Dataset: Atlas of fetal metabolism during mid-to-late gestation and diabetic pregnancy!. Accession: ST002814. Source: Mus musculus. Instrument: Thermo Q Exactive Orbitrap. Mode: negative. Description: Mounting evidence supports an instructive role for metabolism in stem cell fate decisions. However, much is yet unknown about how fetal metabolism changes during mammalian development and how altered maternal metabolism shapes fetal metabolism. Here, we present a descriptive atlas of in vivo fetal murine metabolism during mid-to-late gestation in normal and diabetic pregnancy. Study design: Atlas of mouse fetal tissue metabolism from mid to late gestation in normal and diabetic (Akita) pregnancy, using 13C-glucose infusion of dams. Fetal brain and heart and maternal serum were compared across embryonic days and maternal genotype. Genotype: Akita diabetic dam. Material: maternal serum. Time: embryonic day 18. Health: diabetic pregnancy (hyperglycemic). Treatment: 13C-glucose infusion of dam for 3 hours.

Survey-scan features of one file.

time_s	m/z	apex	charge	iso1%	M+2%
1349	105.0363	2.0e4	-	-	-
1355	125.0340	2.0e4	-	-	-
1355	83.0235	1.6e4	-	-	-
1359	272.0178	4.0e4	-	-	-
1359	106.0395	3.7e4	-	-	-
1359	377.9814	3.3e4	-	-	-
1359	520.8068	2.9e4	-	-	-
1359	316.0435	2.0e4	-	-	-
1362	182.9373	1.2e5	-	-	-
1362	290.0282	7.2e4	-	-	-
1362	312.0100	6.9e4	-	-	-
1362	179.0545	2.7e4	-	-	-
1362	94.9695	2.6e4	-	-	-
1362	156.9535	2.6e4	-	-	-
1362	234.9313	2.3e4	-	-	-
1365	183.0297	8.3e4	-	-	-
1365	414.8434	7.7e4	1	22	12
1365	174.9532	5.2e4	-	-	-
1365	194.9387	5.2e4	-	-	-
1365	436.8244	2.9e4	-	-	-
1365	185.0280	2.8e4	-	-	-
1365	498.8247	2.5e4	-	-	-
1369	101.0592	3.5e5	-	-	-
1369	311.1676	1.4e5	1	18	-
1369	134.9715	6.6e4	-	-	-
1369	339.1984	3.7e4	-	-	-
1369	94.9818	1.7e4	-	-	-
1372	325.1829	1.4e5	1	20	-
1372	154.9457	8.0e4	-	-	-
1372	392.8617	7.9e4	1	26	-
1372	232.9235	7.6e4	-	-	-
1372	173.9561	6.9e4	1	12	-
1372	297.1518	5.8e4	1	15	-
1372	277.1832	1.5e4	-	-	-
1375	406.9007	1.9e5	1	22	-
1375	310.9010	1.5e4	-	-	-
1379	116.9269	6.6e4	-	-	-
1379	194.9045	4.5e4	-	-	-
1379	484.8776	2.0e4	-	-	-
1379	291.1990	1.8e4	-	-	-
1379	496.8350	1.6e4	-	-	-
1382	182.9350	1.4e5	-	-	-
1382	94.9687	3.4e4	-	-	-
1382	118.0074	1.9e4	-	-	-
1382	388.8902	1.7e4	-	-	-
1385	191.0182	2.0e5	-	-	-
1385	183.0267	1.1e5	-	-	-
1385	95.0025	2.6e4	-	-	-
1385	193.0250	2.4e4	-	-	-
1385	408.8984	2.4e4	-	-	-
1385	174.9456	1.8e4	-	-	-
1385	306.0754	1.5e4	-	-	-
1389	94.9914	4.7e5	-	-	-
1389	192.0215	5.1e4	-	-	-
1389	510.8740	1.6e4	-	-	-
1392	182.9376	1.1e5	-	-	-
1392	94.9889	3.6e4	-	-	-
1392	94.9544	2.9e4	-	-	-
1392	94.9696	2.6e4	-	-	-
1392	166.0775	1.8e4	-	-	-
1392	94.9762	1.7e4	-	-	-
1395	221.1535	2.3e4	-	-	-
1395	184.9353	2.0e4	-	-	-
1395	94.9822	1.9e4	-	-	-
1395	166.0310	1.8e4	-	-	-
1399	235.1202	6.6e4	-	-	-
1399	292.1909	3.5e4	-	-	-
1399	264.1595	2.9e4	-	-	-
1399	490.8721	1.7e4	-	-	-
1402	235.1803	6.0e4	-	-	-
1402	189.1302	4.8e4	-	-	-
1402	248.9721	2.1e4	-	-	-
1402	133.0642	1.7e4	-	-	-
1402	160.0752	1.5e4	-	-	-
1402	247.1805	1.5e4	-	-	-
1405	182.9543	9.4e4	-	-	-
1405	182.9294	5.7e4	-	-	-
1405	184.9511	3.2e4	-	-	-
1405	235.9523	2.7e4	-	-	-
1405	208.9334	1.9e4	-	-	-
1405	94.9759	1.5e4	-	-	-
1409	182.8970	1.2e5	-	-	-
1409	411.0881	4.9e4	1	20	-
1409	182.9970	4.1e4	-	-	-
1409	120.0439	2.4e4	-	-	-
1416	182.9350	1.6e5	-	-	-
1420	185.0253	3.9e4	-	-	-
1420	182.9797	3.8e4	-	-	-
1420	79.9554	1.9e4	-	-	-
1430	184.8947	3.6e4	-	-	-
1430	94.9551	2.3e4	-	-	-
1434	135.9435	1.5e5	-	-	-
1434	183.0291	1.3e5	-	-	-
1434	182.9934	4.9e4	-	-	-
1434	95.0032	2.8e4	-	-	-
1434	344.0043	2.1e4	-	-	-
1441	137.9389	5.4e4	-	-	-
1441	184.9514	3.3e4	-	-	-
1445	184.9887	5.0e4	-	-	-
1448	182.8978	1.4e5	-	-	-
